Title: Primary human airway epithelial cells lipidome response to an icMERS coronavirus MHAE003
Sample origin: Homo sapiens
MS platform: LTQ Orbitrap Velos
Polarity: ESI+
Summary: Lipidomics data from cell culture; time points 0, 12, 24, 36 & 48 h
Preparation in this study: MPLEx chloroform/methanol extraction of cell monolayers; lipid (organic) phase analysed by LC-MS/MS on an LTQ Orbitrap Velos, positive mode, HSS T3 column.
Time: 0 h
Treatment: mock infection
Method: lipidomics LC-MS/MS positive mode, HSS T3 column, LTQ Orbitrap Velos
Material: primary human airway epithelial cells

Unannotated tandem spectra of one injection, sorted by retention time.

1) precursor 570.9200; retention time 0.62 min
553.081  100; 511.020  65; 570.919  64; 525.943  52; 554.182  40; 489.363  35; 530.148  31; 473.183  30; 513.294  25; 471.535  23

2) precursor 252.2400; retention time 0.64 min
138.140  100; 153.178  91; 234.298  21; 235.184  12; 153.946  11; 139.059  7; 181.210  6; 196.229  5; 216.255  5; 193.217  4

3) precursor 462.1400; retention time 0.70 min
445.206  100; 399.409  18; 444.215  14; 417.213  13; 445.940  7; 381.379  7; 403.851  5; 401.486  3; 357.318  2; 418.203  2

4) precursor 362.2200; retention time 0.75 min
299.313  100; 344.342  91; 345.217  74; 319.014  35; 316.793  31; 320.087  27; 327.291  23; 321.348  21; 271.735  15; 346.938  15

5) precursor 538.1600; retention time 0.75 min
149.045  100; 301.059  94; 299.062  92; 281.051  48; 283.048  47; 346.974  43; 300.062  43; 167.055  37; 417.034  34; 151.041  27

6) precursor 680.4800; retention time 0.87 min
662.757  100; 582.833  26; 624.684  26; 672.702  24; 636.893  23; 671.439  21; 592.081  18; 621.184  14; 638.070  14; 620.151  14

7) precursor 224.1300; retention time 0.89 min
206.189  100; 123.990  91; 207.233  80; 164.025  32; 125.090  26; 183.122  21; 208.194  18; 83.111  14; 160.208  14; 128.114  11

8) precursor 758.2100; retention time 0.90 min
299.062  100; 359.029  71; 149.045  66; 281.051  53; 221.084  38; 341.018  37; 415.037  36; 225.042  32; 355.070  31; 344.976  23

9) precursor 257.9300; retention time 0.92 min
257.932  100; 113.059  45; 234.897  32; 175.097  32; 91.938  32; 112.914  29; 178.037  27; 136.930  25

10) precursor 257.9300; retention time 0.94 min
217.136  100; 240.294  91; 183.230  44; 215.783  26; 197.192  25; 235.203  15; 186.230  15; 242.193  14; 223.279  13; 211.225  12

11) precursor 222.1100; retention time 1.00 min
181.116  100; 163.166  94; 205.005  81; 136.114  77; 162.050  76; 176.956  71; 133.122  53; 187.185  27; 154.023  22; 201.857  20

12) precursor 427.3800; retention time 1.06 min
269.270  100; 315.380  34; 287.339  20; 129.106  18; 409.254  18; 297.320  16; 410.359  7; 269.905  6; 383.088  6; 367.021  5

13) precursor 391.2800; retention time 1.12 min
149.056  100; 279.301  92; 373.382  28; 167.099  24; 261.285  16; 71.075  12; 307.195  7; 331.329  4; 374.388  4; 328.391  3

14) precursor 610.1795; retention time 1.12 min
355.069  100; 285.009  28; 221.084  24; 299.061  22; 239.094  16; 149.045  14; 281.051  11; 400.984  9; 415.036  9; 418.995  9

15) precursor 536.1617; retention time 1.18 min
299.062  100; 149.045  63; 281.051  55; 344.976  36; 167.055  23; 359.028  11; 415.036  10; 221.084  10; 225.042  10; 223.063  8

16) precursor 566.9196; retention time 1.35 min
526.107  100; 549.553  38; 548.589  35; 507.160  32; 522.190  24; 511.533  23; 550.273  14; 469.329  11; 474.358  9; 527.093  7

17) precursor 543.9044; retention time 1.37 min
526.538  100; 481.495  59; 525.745  54; 499.276  52; 527.408  38; 509.604  36; 463.495  30; 484.408  27; 500.472  20; 411.466  18

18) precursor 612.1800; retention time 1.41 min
357.067  100; 355.069  66; 356.070  37; 285.009  33; 221.084  28; 149.045  26; 287.006  25; 239.095  21; 299.061  20; 301.058  18

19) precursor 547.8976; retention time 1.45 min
529.636  100; 530.516  50; 502.955  48; 503.702  42; 467.349  23; 531.495  20; 484.359  18; 449.467  17; 488.497  16; 513.436  15

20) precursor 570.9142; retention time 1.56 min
554.304  100; 509.664  96; 530.065  87; 553.304  84; 526.146  64; 511.118  60; 507.509  60; 243.192  39; 496.397  38; 431.175  38

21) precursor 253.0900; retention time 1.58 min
181.208  100; 195.159  83; 236.247  69; 139.105  30; 154.198  25; 211.248  23; 182.008  21; 183.200  20; 207.125  16; 207.912  16

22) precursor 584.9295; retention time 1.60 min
567.317  100; 529.606  46; 566.569  44; 540.330  41; 525.171  39; 503.564  34; 521.746  33; 526.609  29; 568.245  28; 541.391  26

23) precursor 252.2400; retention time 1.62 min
180.211  100; 138.147  32; 140.180  20; 234.251  11; 235.195  5; 210.186  4; 211.087  3; 196.053  2; 181.188  2; 188.087  2

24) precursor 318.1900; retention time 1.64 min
301.282  100; 273.228  44; 277.190  21; 258.156  20; 259.247  16; 229.205  15; 296.945  13; 115.125  13; 210.022  11; 177.187  9

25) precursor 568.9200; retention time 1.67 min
551.203  100; 528.151  54; 509.317  52; 552.064  51; 479.171  42; 525.039  29; 524.203  28; 506.474  27; 463.798  19; 481.672  18

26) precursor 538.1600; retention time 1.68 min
301.059  100; 299.061  86; 417.034  80; 149.045  72; 283.048  55; 281.051  52; 300.061  38; 346.974  32; 167.055  31; 361.025  28

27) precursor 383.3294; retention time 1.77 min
365.341  100; 327.103  51; 339.119  24; 366.322  19; 355.752  16; 324.377  15; 323.231  13; 328.693  12; 367.442  12; 337.785  12

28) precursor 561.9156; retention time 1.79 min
543.639  100; 545.377  56; 499.173  42; 544.633  39; 504.156  39; 525.891  22; 517.911  20; 500.352  19; 516.954  16; 464.296  15

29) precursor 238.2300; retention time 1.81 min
166.207  100; 139.116  46; 138.112  30; 197.027  29; 196.130  23; 220.215  21; 195.201  15; 221.177  13; 178.095  11; 179.202  11

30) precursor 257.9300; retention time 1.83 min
257.932  100; 223.132  16; 234.897  15; 113.060  12; 110.106  10; 106.919  9; 161.164  8; 92.998  8; 101.014  8; 148.985  7

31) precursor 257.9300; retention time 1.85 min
241.270  100; 217.171  24; 197.186  24; 212.977  18; 215.274  10; 217.789  9; 198.016  9; 216.105  7; 159.100  7; 121.122  6

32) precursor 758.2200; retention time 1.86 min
299.061  100; 281.051  63; 359.028  57; 355.069  56; 415.036  55; 429.088  40; 221.083  39; 149.045  39; 341.017  31; 225.043  22

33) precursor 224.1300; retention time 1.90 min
206.261  100; 124.139  88; 152.154  73; 207.174  40; 152.904  24; 183.078  22; 139.132  19; 125.131  16; 188.207  12; 180.201  9

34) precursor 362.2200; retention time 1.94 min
317.197  100; 344.201  82; 299.332  66; 345.263  56; 318.310  31; 302.217  25; 257.171  18; 259.310  16; 331.195  12; 262.218  12

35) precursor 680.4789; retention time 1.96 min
662.643  100; 495.538  46; 617.993  36; 619.933  27; 539.342  25; 583.135  24; 397.230  23; 664.251  22; 663.650  22; 267.215  20

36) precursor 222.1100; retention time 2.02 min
204.153  100; 181.147  30; 162.173  23; 179.149  23; 164.158  22; 176.142  18; 110.039  13; 205.231  13; 205.993  11; 116.010  10

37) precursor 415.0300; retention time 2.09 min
397.269  100; 355.203  34; 398.248  24; 369.284  18; 371.182  18; 351.380  17; 370.362  15; 372.237  13; 227.238  13; 317.231  11

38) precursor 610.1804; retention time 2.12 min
355.069  100; 285.009  29; 221.084  25; 299.061  20; 149.045  16; 239.095  15; 281.051  12; 400.984  9; 415.036  8; 418.995  7

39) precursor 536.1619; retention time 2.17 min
299.061  100; 281.051  57; 149.045  47; 415.036  46; 344.976  23; 167.055  18; 359.028  15; 223.063  10; 221.084  9; 341.018  8

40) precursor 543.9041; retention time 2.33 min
526.563  100; 527.475  78; 481.088  62; 525.694  58; 483.976  58; 498.852  42; 487.560  34; 499.727  33; 383.393  31; 445.468  28

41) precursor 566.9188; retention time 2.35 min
526.090  100; 549.154  27; 549.946  27; 507.043  23; 544.179  17; 503.421  16; 511.288  13; 522.581  13; 548.540  11; 327.308  8

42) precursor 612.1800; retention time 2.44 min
357.067  100; 355.069  60; 356.070  39; 221.084  29; 285.009  26; 149.045  23; 299.061  20; 287.006  19; 239.094  17; 301.058  15

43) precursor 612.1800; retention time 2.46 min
357.156  100; 355.153  58; 356.148  39; 579.328  13; 595.261  11; 371.191  7; 373.202  6; 283.155  5; 221.145  4; 281.102  4

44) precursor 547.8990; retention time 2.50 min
529.576  100; 536.963  88; 530.396  70; 542.624  52; 540.117  45; 485.304  44; 467.508  38; 531.458  36; 504.439  34; 472.537  34

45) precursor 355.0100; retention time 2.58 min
337.322  100; 309.200  49; 295.194  37; 293.088  32; 311.370  17; 267.098  17; 313.097  12; 247.204  11; 263.301  10; 310.284  10

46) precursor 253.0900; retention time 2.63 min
235.235  100; 196.226  31; 195.084  20; 236.289  16; 207.170  12; 211.106  6; 123.069  5; 193.228  5; 154.193  4; 208.245  4

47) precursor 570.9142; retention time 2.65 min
553.478  100; 552.523  91; 507.580  46; 473.197  43; 530.209  42; 525.397  35; 562.146  32; 554.490  28; 489.486  27; 511.237  26

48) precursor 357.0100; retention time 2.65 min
357.008  100; 296.987  42; 311.003  35; 247.092  35; 267.013  12; 143.082  9; 252.997  7; 160.060  4; 295.008  3; 201.087  3

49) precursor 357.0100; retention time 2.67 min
348.835  100; 339.264  32; 311.288  16; 338.378  13; 340.162  13; 265.276  7; 312.294  7; 274.293  6; 297.182  6; 301.107  4

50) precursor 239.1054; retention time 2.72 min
221.243  100; 155.182  20; 133.039  20; 203.235  11; 151.118  9; 177.089  8; 195.226  8; 211.252  8; 157.050  7; 169.111  6

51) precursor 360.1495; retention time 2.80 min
325.279  100; 342.392  19; 343.416  17; 315.391  7; 297.234  7; 239.177  4; 285.356  3; 328.360  3; 326.218  2; 323.129  2

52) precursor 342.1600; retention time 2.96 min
325.216  100; 324.356  43; 213.018  14; 281.267  11; 297.239  10; 286.312  4; 289.270  4; 279.333  4; 145.036  3; 307.205  3

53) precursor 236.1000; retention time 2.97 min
219.102  100; 178.062  86; 97.089  59; 154.123  9; 150.031  6; 177.055  6; 218.116  4; 114.091  3; 190.063  3

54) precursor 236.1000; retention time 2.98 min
219.210  100; 154.160  5; 219.983  5; 179.223  2; 204.037  1; 201.246  1

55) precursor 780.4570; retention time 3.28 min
133.086  100; 99.044  28; 155.070  24; 177.112  20; 111.044  18; 131.070  11; 173.080  8; 129.055  8; 125.060  7; 137.059  6

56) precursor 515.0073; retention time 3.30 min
186.995  100; 268.998  56; 104.992  38

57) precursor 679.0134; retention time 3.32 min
268.998  100; 186.995  42; 104.992  12; 351.001  2

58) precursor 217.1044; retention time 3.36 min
199.243  100; 200.243  90; 113.134  84; 135.141  83; 98.118  69; 155.083  55; 143.116  20; 99.085  19; 95.124  18; 112.110  15

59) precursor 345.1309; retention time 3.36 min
345.129  100; 271.094  41; 213.052  20; 104.992  16; 262.981  11; 197.078  9; 123.041  7; 199.036  6; 137.057  5; 213.109  3

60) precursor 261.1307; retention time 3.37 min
203.142  100; 244.286  97; 155.040  57; 163.111  53; 231.270  52; 97.061  52; 218.750  51; 164.088  38; 137.018  30; 232.970  29
